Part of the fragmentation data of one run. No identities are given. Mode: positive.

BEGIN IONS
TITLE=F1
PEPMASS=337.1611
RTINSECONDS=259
103.053 17
115.054 18
123.047 16
127.073 18
133.097 20
135.006 17
139.076 18
143.067 19
145.031 16
145.102 16
148.121 17
167.101 17
173.113 18
179.105 20
181.115 18
185.110 17
189.124 17
190.058 20
192.974 17
203.110 17
209.078 17
211.092 67
219.137 19
222.152 20
228.127 23
239.115 17
239.161 17
239.234 21
264.117 17
266.168 20
301.052 27
317.165 17
320.174 20
335.184 23
335.214 32
337.160 100
END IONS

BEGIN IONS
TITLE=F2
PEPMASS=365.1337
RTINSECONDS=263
92.997 4
95.046 4
108.046 5
124.081 5
133.095 7
140.113 4
141.098 5
147.083 4
166.093 4
167.062 4
173.096 4
181.118 4
187.028 4
194.089 6
199.051 4
201.166 4
205.121 4
209.117 5
223.146 4
230.079 4
232.114 5
246.141 4
247.122 4
263.076 4
278.149 4
281.157 4
291.195 4
303.129 4
309.202 4
327.227 4
329.204 4
333.205 4
347.171 4
363.174 15
363.208 10
365.135 100
END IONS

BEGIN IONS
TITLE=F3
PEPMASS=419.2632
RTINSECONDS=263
91.054 7
95.087 7
99.045 7
127.113 12
151.117 8
185.112 11
191.139 7
195.137 8
196.139 7
197.125 7
203.124 12
205.167 7
213.113 12
217.143 13
227.126 30
229.142 13
230.144 8
231.122 11
235.095 9
245.137 18
249.148 10
251.119 7
259.152 12
273.187 8
346.201 7
359.160 8
366.230 8
367.234 7
383.243 17
385.222 28
386.229 14
387.237 10
401.250 100
402.255 41
416.211 7
417.230 11
END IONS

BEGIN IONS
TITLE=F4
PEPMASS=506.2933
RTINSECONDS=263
91.053 22
105.069 13
109.103 10
121.020 10
163.112 14
163.150 12
167.066 10
198.107 11
209.149 12
227.126 88
228.130 14
245.136 26
265.131 11
267.152 37
283.153 27
285.145 11
297.173 16
301.165 37
302.167 15
313.191 10
317.149 11
320.186 12
325.196 12
329.206 20
339.161 11
349.205 11
453.248 36
454.253 17
469.319 12
471.255 100
472.259 34
488.218 10
489.262 11
490.289 15
503.306 11
504.293 10
END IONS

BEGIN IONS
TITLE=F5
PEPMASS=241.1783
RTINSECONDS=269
95.084 5
99.078 7
105.033 55
105.934 4
106.037 11
107.038 4
107.085 11
108.058 5
109.065 4
109.098 5
111.080 4
121.101 5
123.079 5
125.096 13
126.097 6
135.087 5
143.109 7
147.001 5
151.117 4
157.129 5
163.074 100
164.078 11
165.091 5
175.085 6
175.140 5
181.159 5
191.057 5
195.040 5
197.155 5
197.187 6
201.120 5
204.055 5
207.141 11
225.154 5
227.162 6
241.182 5
END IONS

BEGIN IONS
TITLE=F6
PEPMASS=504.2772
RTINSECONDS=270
93.070 8
105.064 7
106.070 7
111.080 11
125.095 24
127.111 10
145.062 8
148.051 8
165.126 9
173.073 7
182.050 8
189.116 11
193.129 7
217.143 13
227.126 46
228.132 7
245.138 35
253.146 9
261.107 20
265.147 8
267.153 11
267.191 7
284.151 8
297.164 10
299.146 43
343.218 8
344.184 8
365.100 7
451.233 7
467.308 8
469.243 100
469.337 11
470.247 12
471.253 7
485.277 10
502.281 14
END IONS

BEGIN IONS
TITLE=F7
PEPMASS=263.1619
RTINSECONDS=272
76.033 7
99.083 7
105.071 6
107.083 6
109.060 6
118.096 8
127.114 5
130.078 6
133.065 5
135.079 7
147.078 8
151.146 6
158.048 6
162.105 7
163.109 7
164.083 6
164.116 6
175.029 7
193.083 7
194.094 6
209.152 7
223.098 6
227.161 6
243.099 7
244.118 6
245.119 7
245.147 6
245.181 7
247.204 5
248.138 6
250.949 6
261.107 100
END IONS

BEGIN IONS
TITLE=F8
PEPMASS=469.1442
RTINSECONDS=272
105.070 3
107.085 2
121.063 2
121.107 1
123.077 2
139.118 1
151.111 2
157.089 2
158.110 2
175.110 1
181.118 1
184.138 1
185.117 1
209.122 2
209.150 1
211.136 1
221.129 1
233.075 2
241.142 1
247.168 2
261.110 2
297.173 2
321.268 1
351.204 2
367.208 2
415.245 1
418.262 1
433.263 1
434.266 1
435.271 2
437.287 1
449.260 2
453.334 1
466.248 2
467.255 6
469.146 100
END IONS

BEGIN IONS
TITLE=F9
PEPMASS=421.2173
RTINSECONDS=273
111.046 4
121.068 4
121.094 4
123.046 4
151.073 4
153.091 4
164.068 4
165.090 4
187.132 4
191.065 4
203.141 4
211.095 4
223.093 4
227.134 4
233.112 17
234.114 6
243.057 4
245.057 4
245.128 4
261.105 4
293.209 4
294.217 4
295.155 4
305.151 4
341.137 5
341.188 7
351.183 4
361.235 4
367.243 4
385.257 4
386.265 5
405.196 4
419.205 6
419.238 21
419.280 10
421.216 100
END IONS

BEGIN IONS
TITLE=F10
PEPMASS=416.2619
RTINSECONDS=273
109.100 8
119.084 13
121.059 5
123.079 7
129.089 5
133.099 19
134.103 9
151.109 6
153.090 7
155.107 9
165.125 8
175.112 9
183.139 5
193.121 23
194.125 7
209.110 6
211.132 100
212.134 21
217.143 6
227.127 10
229.141 26
245.138 17
279.223 5
337.164 6
363.248 6
365.226 6
379.244 10
380.254 12
381.254 6
383.240 5
397.212 5
397.259 7
399.235 21
400.231 6
401.241 13
413.251 8
END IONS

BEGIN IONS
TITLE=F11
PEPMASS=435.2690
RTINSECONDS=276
91.057 6
135.080 10
144.108 7
150.066 6
153.094 6
163.114 6
167.104 8
171.099 6
181.046 6
183.144 6
189.110 8
217.165 6
227.126 35
228.135 8
229.140 12
230.147 7
245.138 17
246.143 12
292.154 6
295.225 6
311.185 6
313.149 7
319.191 8
373.248 6
377.253 8
381.265 8
382.268 7
395.279 6
399.236 64
400.239 16
401.168 7
401.244 8
432.265 6
433.207 11
433.260 21
435.270 100
END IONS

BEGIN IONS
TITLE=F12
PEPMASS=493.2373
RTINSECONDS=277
77.058 3
99.041 3
107.050 3
107.085 3
135.080 4
149.058 6
149.100 3
151.112 4
163.075 3
169.093 4
195.099 4
199.093 3
232.130 3
233.161 3
234.197 3
241.164 3
246.146 4
249.189 4
267.163 4
299.138 4
307.191 4
307.216 4
370.220 3
415.282 4
437.250 6
443.278 4
457.267 5
459.311 4
467.282 3
473.275 10
475.245 6
476.319 3
477.292 4
491.255 13
491.297 8
493.240 100
END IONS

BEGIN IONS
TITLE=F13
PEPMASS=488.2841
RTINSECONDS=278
101.060 9
111.043 9
201.111 24
227.129 7
245.137 6
273.169 100
274.172 9
283.156 5
401.217 74
402.221 6
453.247 7
453.335 9
473.273 46
474.277 10
END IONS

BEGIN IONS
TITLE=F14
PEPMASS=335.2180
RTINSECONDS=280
105.032 15
106.037 21
106.984 14
122.083 13
125.092 21
127.112 24
131.084 15
141.090 15
142.067 14
145.069 13
147.085 14
149.058 54
150.062 35
155.102 16
158.040 18
184.146 13
188.120 16
196.178 13
203.141 14
229.119 15
235.095 15
239.161 13
243.138 13
249.088 16
269.063 13
279.230 23
280.125 16
288.192 13
289.225 14
298.231 15
317.208 18
320.228 13
327.657 16
332.272 15
333.166 17
335.215 100
END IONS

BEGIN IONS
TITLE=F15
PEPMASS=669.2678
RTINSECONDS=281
95.051 8
107.086 6
109.102 8
115.051 9
121.105 7
124.083 6
128.063 6
129.068 11
141.087 10
143.085 10
162.072 6
166.083 6
169.102 8
179.109 7
191.186 6
220.142 6
223.090 6
263.086 9
265.146 8
357.189 6
365.135 8
366.157 7
389.429 7
477.276 8
498.796 7
507.805 6
530.256 7
609.263 8
613.363 9
665.353 6
666.331 6
666.394 7
667.269 9
667.339 15
667.372 7
669.272 100
END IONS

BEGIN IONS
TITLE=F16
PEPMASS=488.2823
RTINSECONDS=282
96.088 6
107.084 10
117.069 5
119.088 8
121.070 5
121.100 4
135.077 5
145.099 6
155.106 4
167.069 4
183.098 5
189.163 7
197.126 6
209.115 11
211.136 5
223.173 8
227.128 81
228.127 19
229.137 7
245.138 33
247.141 5
277.221 5
279.198 6
283.151 25
284.157 9
308.201 4
331.074 4
391.216 7
413.263 6
453.248 100
453.329 6
454.248 25
454.309 6
455.253 13
471.261 12
471.357 6
END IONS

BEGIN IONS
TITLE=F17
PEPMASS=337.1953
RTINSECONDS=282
117.068 14
120.083 16
121.039 14
121.066 15
122.072 15
125.095 23
145.064 14
146.058 16
151.072 14
151.113 16
154.119 16
171.065 14
177.090 26
189.139 16
194.120 20
199.028 21
199.096 15
204.174 14
209.096 19
210.112 15
211.095 14
221.122 15
231.134 16
235.141 18
245.057 17
257.185 14
261.116 15
266.136 14
278.018 16
287.096 17
289.205 16
295.142 18
301.199 16
335.183 52
335.221 80
337.197 100
END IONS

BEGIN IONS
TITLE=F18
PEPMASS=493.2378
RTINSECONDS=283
95.048 5
98.976 6
108.048 5
109.062 9
135.081 10
141.050 5
143.087 5
153.091 6
155.107 8
176.078 6
177.087 6
186.105 5
224.139 6
227.129 12
228.140 5
245.137 9
251.164 5
291.191 5
297.216 6
302.182 6
303.206 6
321.136 6
333.200 5
395.206 5
412.287 6
413.252 7
417.007 6
426.303 5
459.310 5
459.770 6
490.281 9
491.220 9
491.266 16
491.293 10
491.335 6
493.240 100
END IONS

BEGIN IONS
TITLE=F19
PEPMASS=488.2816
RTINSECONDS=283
107.084 17
123.080 13
133.100 9
135.115 22
137.025 9
137.128 9
145.101 11
151.178 9
171.101 15
176.110 10
183.139 20
201.130 11
205.117 15
211.136 11
227.127 100
228.132 20
233.153 9
245.139 39
293.210 15
307.190 13
314.198 11
315.158 10
354.065 10
357.197 11
367.189 13
388.147 9
403.166 11
403.214 10
415.275 9
451.316 24
453.246 89
453.335 21
454.252 38
455.269 22
469.283 10
471.333 15
END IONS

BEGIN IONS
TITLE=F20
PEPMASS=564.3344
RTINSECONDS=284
119.083 27
125.097 38
171.114 29
189.133 34
209.111 37
217.108 33
227.126 47
245.133 45
251.131 37
279.164 27
281.134 27
293.178 37
294.173 28
303.199 29
309.175 29
337.101 48
337.199 36
341.195 43
359.208 93
361.207 40
363.213 53
366.138 31
367.247 39
369.230 55
387.199 53
387.236 77
398.234 36
412.277 28
511.284 38
512.295 29
527.331 39
529.295 57
530.298 93
547.366 31
561.334 100
562.341 93
END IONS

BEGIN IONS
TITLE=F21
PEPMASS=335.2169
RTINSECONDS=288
105.032 10
107.085 5
109.055 5
111.040 4
111.074 4
128.056 3
135.117 4
149.060 13
149.096 5
150.062 17
151.073 4
155.105 4
167.104 4
169.123 4
171.104 3
183.139 6
185.116 4
189.127 4
201.143 4
207.142 5
223.085 6
239.081 4
241.157 4
244.115 4
247.137 4
268.108 4
273.230 5
275.166 7
277.122 4
293.178 4
300.232 8
301.198 5
323.138 4
325.157 5
328.161 4
335.217 100
END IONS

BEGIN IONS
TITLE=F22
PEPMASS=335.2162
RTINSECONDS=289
91.052 4
99.039 4
105.035 7
108.093 4
109.102 4
125.091 4
133.052 4
141.088 4
150.060 6
151.039 5
151.106 4
157.152 4
173.102 4
173.133 4
188.150 4
209.127 4
217.082 4
221.122 4
223.101 5
228.101 4
249.120 4
261.065 4
265.157 4
271.095 4
277.172 4
280.235 4
287.140 5
291.186 7
298.227 4
301.184 4
314.159 4
316.157 4
318.211 4
333.658 4
333.684 4
335.218 100
END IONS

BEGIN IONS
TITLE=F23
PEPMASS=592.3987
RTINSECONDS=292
116.065 18
125.094 26
181.126 13
227.127 100
228.130 13
230.141 16
245.137 21
269.174 17
277.214 17
325.157 19
335.183 14
369.258 14
375.221 12
387.197 22
387.237 13
399.238 35
411.240 26
415.232 15
432.263 14
435.246 16
439.269 82
440.274 27
521.343 23
522.352 13
533.238 14
537.338 28
539.359 41
540.358 13
555.353 18
557.326 14
571.333 13
572.313 16
577.384 13
589.319 15
590.333 17
590.365 15
END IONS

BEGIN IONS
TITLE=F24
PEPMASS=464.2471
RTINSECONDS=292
105.036 9
105.070 14
111.082 10
119.084 9
121.063 9
125.024 10
127.073 9
137.093 9
147.115 100
155.102 9
159.077 9
165.091 13
165.124 9
169.125 9
185.108 16
186.830 9
191.112 11
201.144 9
207.141 14
208.141 16
211.139 9
213.102 9
227.126 12
237.109 10
244.118 9
252.129 9
259.146 10
285.117 10
298.158 9
303.121 21
321.118 13
387.198 35
429.229 15
429.255 14
446.725 9
447.262 10
END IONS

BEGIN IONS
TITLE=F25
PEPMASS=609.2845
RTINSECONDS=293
105.068 8
109.069 7
125.098 14
136.084 9
149.095 8
209.158 11
242.082 9
251.126 9
267.118 9
267.153 7
332.250 6
337.100 10
363.210 8
366.139 7
387.241 7
389.203 6
432.245 6
437.247 7
438.262 10
441.244 7
541.348 6
559.359 9
571.300 6
572.332 8
575.319 8
577.339 8
577.372 11
588.355 11
589.341 7
591.377 7
592.335 8
605.395 9
606.321 9
606.408 8
607.335 20
609.287 100
END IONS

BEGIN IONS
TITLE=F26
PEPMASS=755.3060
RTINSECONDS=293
89.050 6
137.058 7
147.086 7
151.072 7
156.092 7
194.114 6
199.160 8
200.110 6
219.149 8
229.083 6
233.118 9
251.157 6
261.167 7
291.139 6
297.208 6
306.138 7
393.232 10
395.180 8
407.268 6
413.244 7
415.230 8
417.225 6
455.194 6
467.720 7
483.445 7
522.106 7
588.361 6
599.276 6
719.404 9
739.407 9
751.441 7
752.422 9
753.348 10
753.405 10
753.487 8
755.310 100
END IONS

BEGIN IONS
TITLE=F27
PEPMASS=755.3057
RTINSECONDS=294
95.050 15
98.066 8
107.047 11
107.086 10
119.046 7
129.072 8
136.082 7
145.104 8
157.089 8
159.078 8
159.117 10
165.074 8
169.105 10
171.088 8
183.109 9
185.135 8
187.114 11
193.124 8
195.118 15
216.128 9
327.689 8
367.192 7
395.179 8
405.230 8
455.208 8
490.152 8
534.826 8
600.308 8
703.357 8
739.425 12
751.427 9
752.408 11
753.358 12
753.405 18
753.453 11
755.309 100
END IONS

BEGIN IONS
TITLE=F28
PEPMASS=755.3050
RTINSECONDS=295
95.046 6
119.085 7
123.080 9
131.087 10
139.114 5
141.069 8
141.095 5
143.114 5
183.115 6
187.120 6
193.095 6
195.116 18
204.117 6
205.100 6
253.155 7
353.157 10
362.203 6
391.249 6
407.204 6
407.258 6
409.260 8
448.888 6
515.240 6
547.354 6
558.658 6
602.302 6
614.290 6
621.601 6
623.704 6
674.313 6
695.285 11
751.440 6
751.702 7
752.351 7
753.384 9
755.309 100
END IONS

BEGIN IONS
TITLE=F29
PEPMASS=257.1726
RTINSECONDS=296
97.063 11
99.082 7
105.033 19
109.102 10
117.089 15
119.070 6
119.085 8
123.080 28
123.115 6
125.135 6
127.074 9
129.048 6
136.080 6
141.089 16
151.147 6
159.117 6
163.075 100
164.078 21
172.034 6
177.069 6
177.087 8
179.173 6
193.193 10
195.138 10
198.081 6
211.208 17
212.209 10
221.195 6
223.168 15
236.078 6
237.035 6
239.139 9
239.200 8
242.190 6
249.076 7
255.248 8
END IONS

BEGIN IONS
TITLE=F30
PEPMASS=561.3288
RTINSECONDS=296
95.087 15
107.081 27
109.061 17
125.094 16
139.074 20
155.142 16
165.016 15
175.109 23
209.156 17
213.109 17
217.147 17
225.163 17
227.125 34
245.134 29
259.160 22
261.113 22
261.174 16
279.149 30
280.168 17
293.205 23
307.188 16
363.208 16
367.242 22
372.246 24
373.221 19
385.224 19
397.228 23
415.240 20
473.275 16
505.308 22
524.369 27
525.305 36
526.301 20
543.316 69
559.320 73
561.334 100
END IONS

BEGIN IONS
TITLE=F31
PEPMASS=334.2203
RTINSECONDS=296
105.033 42
105.070 8
106.037 9
113.094 8
123.080 10
126.102 9
128.030 11
133.100 14
149.058 100
150.062 28
151.070 8
157.085 12
167.105 12
171.100 20
177.124 9
179.040 9
183.098 8
189.112 24
190.115 13
198.123 9
212.113 9
225.114 9
235.114 8
252.123 9
257.189 9
257.218 10
259.173 8
261.183 9
277.196 9
277.210 11
279.181 8
283.205 8
301.087 8
301.219 9
315.200 11
332.327 13
END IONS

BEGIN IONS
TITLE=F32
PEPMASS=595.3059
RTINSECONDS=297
119.079 3
121.103 7
125.094 4
151.073 5
155.142 3
195.100 3
215.139 4
227.127 4
244.143 3
249.155 3
266.087 3
267.156 4
275.169 3
279.155 5
337.102 11
349.201 3
351.172 4
365.138 5
379.237 3
407.202 4
413.244 3
419.280 3
481.292 3
505.264 6
539.300 4
557.331 7
561.310 3
561.349 4
563.319 4
575.354 3
576.364 4
579.352 4
581.320 3
592.347 6
593.338 16
595.310 100
END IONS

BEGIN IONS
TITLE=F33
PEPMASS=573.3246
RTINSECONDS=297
95.083 11
123.082 14
135.045 11
143.106 14
145.099 15
171.102 19
185.120 10
197.104 11
213.110 13
227.129 31
227.171 14
243.119 11
245.142 19
261.109 31
262.106 13
277.213 10
291.205 10
335.185 12
337.103 50
337.198 10
338.105 10
365.134 16
369.226 65
370.233 12
385.225 25
387.235 18
413.217 73
413.264 13
414.223 13
435.233 12
520.311 12
523.346 14
537.343 12
553.302 11
555.319 100
556.319 36
END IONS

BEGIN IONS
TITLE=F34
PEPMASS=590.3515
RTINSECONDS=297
95.085 12
107.085 13
119.083 13
131.055 9
171.100 14
188.095 10
219.093 10
227.054 11
227.126 68
228.132 11
245.135 11
267.152 12
273.107 15
327.212 15
367.219 14
369.227 32
370.221 10
385.220 18
387.242 20
399.235 12
413.218 45
414.217 24
419.270 10
424.249 10
431.231 13
454.249 11
535.362 12
537.346 15
538.334 11
553.337 16
555.318 100
556.315 39
557.335 12
573.326 32
574.342 18
587.322 12
END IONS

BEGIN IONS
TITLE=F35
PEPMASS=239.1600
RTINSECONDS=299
95.085 7
97.102 7
105.033 43
105.066 5
106.034 6
111.042 7
113.054 5
123.042 6
135.045 8
137.095 6
139.070 6
152.116 6
153.057 8
153.091 8
159.047 6
161.054 7
163.075 100
164.077 9
165.083 6
165.126 6
174.995 6
179.088 7
181.081 7
199.149 6
201.154 6
207.099 8
221.151 5
223.122 5
229.065 7
230.104 6
231.119 7
237.142 4
239.161 26
END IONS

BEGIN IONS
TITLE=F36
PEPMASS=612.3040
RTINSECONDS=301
100.075 4
107.085 4
109.064 5
111.079 5
122.085 4
125.096 15
128.933 5
139.072 6
153.089 5
184.076 5
207.134 6
213.106 4
223.129 7
227.129 9
227.160 4
247.097 6
251.128 4
267.162 6
268.147 4
309.161 5
311.217 6
338.202 6
369.225 4
391.212 4
394.189 5
460.252 4
559.320 4
575.359 5
577.387 7
578.325 4
593.337 5
609.289 5
609.305 5
609.347 12
610.323 10
612.306 100
END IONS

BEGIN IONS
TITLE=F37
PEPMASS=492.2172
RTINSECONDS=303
105.033 22
106.041 9
117.090 43
119.083 9
149.022 11
149.059 100
153.091 7
167.084 7
183.034 9
183.074 7
193.086 59
194.091 16
199.031 7
207.062 11
209.153 11
213.102 8
249.151 9
261.107 10
265.109 25
273.145 13
305.168 8
335.225 7
338.158 7
341.098 35
367.729 7
375.217 7
398.264 7
399.141 17
409.353 7
421.260 7
437.337 7
456.339 10
459.306 10
489.264 15
490.281 11
490.344 10
END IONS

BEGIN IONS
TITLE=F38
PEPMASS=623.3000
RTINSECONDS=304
95.033 4
95.082 4
99.043 4
105.070 4
107.085 6
143.086 4
178.121 4
191.099 4
209.076 6
219.146 4
227.128 5
238.102 4
307.184 5
309.198 4
319.207 4
323.112 5
337.164 4
363.248 6
370.220 4
383.204 5
395.198 5
404.270 4
414.216 5
415.226 6
429.239 5
480.216 4
485.209 4
569.399 4
571.390 4
585.326 5
605.395 4
620.401 4
621.288 6
621.339 5
621.379 7
623.303 100
END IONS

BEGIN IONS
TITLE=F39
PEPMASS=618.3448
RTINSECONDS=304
95.085 14
125.096 22
153.089 12
163.109 10
169.088 12
171.094 10
172.099 10
191.142 10
223.164 12
227.125 41
303.121 10
307.186 12
335.225 15
337.103 16
337.235 10
349.189 11
364.716 10
379.272 10
397.221 16
398.216 13
413.217 64
414.221 12
415.236 13
419.239 13
459.254 11
581.368 11
583.315 100
584.314 50
585.316 13
598.326 10
599.335 14
600.359 12
601.314 22
602.324 11
615.333 11
615.371 19
END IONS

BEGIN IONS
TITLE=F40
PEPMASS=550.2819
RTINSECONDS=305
91.054 23
117.070 20
119.084 26
131.086 52
145.099 15
159.112 15
173.132 57
174.142 23
191.073 15
192.130 13
213.109 14
219.140 24
233.151 100
245.143 13
247.079 13
251.125 14
263.132 23
291.154 20
294.186 16
307.141 14
309.200 15
327.221 13
333.204 14
353.196 16
395.257 13
413.216 28
461.242 15
473.236 81
474.242 48
498.308 17
513.314 16
515.306 20
547.298 30
547.359 56
548.292 15
548.363 32
END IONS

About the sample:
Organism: Homo sapiens
Mass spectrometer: maXis
Run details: material: skin swab
Project: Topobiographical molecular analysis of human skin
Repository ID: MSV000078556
